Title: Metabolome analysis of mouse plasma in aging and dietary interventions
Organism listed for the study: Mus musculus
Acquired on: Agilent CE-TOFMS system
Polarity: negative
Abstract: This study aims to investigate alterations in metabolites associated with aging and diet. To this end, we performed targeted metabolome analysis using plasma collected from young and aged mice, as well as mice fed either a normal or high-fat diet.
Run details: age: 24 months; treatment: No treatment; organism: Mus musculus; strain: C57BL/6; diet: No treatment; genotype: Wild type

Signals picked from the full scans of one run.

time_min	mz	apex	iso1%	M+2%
24.60	59.240	5.6e4	-	-
24.60	119.313	3.0e4	-	-
24.61	59.276	5.1e4	-	-
24.65	105.021	3.6e4	-	-
24.66	119.440	2.1e4	-	-
24.72	59.222	6.4e4	-	-
24.74	119.516	1.7e4	-	-
24.78	105.017	3.5e4	-	-
24.87	119.440	2.4e4	-	-
24.93	59.280	5.1e4	-	-
24.93	59.307	4.3e4	-	-
24.96	119.301	3.0e4	-	-
24.96	119.326	2.7e4	-	-
24.97	119.204	5.2e4	-	-
24.97	119.242	3.9e4	-	-
24.97	59.541	1.9e4	-	-
24.99	105.021	3.5e4	-	-
24.99	119.452	2.1e4	-	-
25.00	59.428	2.7e4	-	-
25.06	59.478	2.3e4	-	-
25.07	59.231	6.4e4	-	-
25.11	59.541	2.0e4	-	-
25.15	119.198	5.2e4	-	-
25.15	119.236	3.9e4	-	-
25.17	59.478	2.2e4	-	-
25.19	119.478	1.8e4	-	-
25.19	119.516	1.7e4	-	-
25.26	59.983	1.7e4	-	-
25.36	105.021	3.6e4	-	-
25.37	59.540	1.9e4	-	-
25.39	105.017	3.6e4	-	-
25.41	119.301	2.9e4	-	-
25.41	119.440	2.0e4	-	-
25.42	59.392	3.0e4	-	-
25.49	119.242	3.8e4	-	-
25.51	59.276	5.3e4	-	-
25.55	59.338	4.0e4	-	-
25.55	119.326	2.7e4	-	-
25.59	59.392	3.1e4	-	-
25.62	119.440	2.1e4	-	-
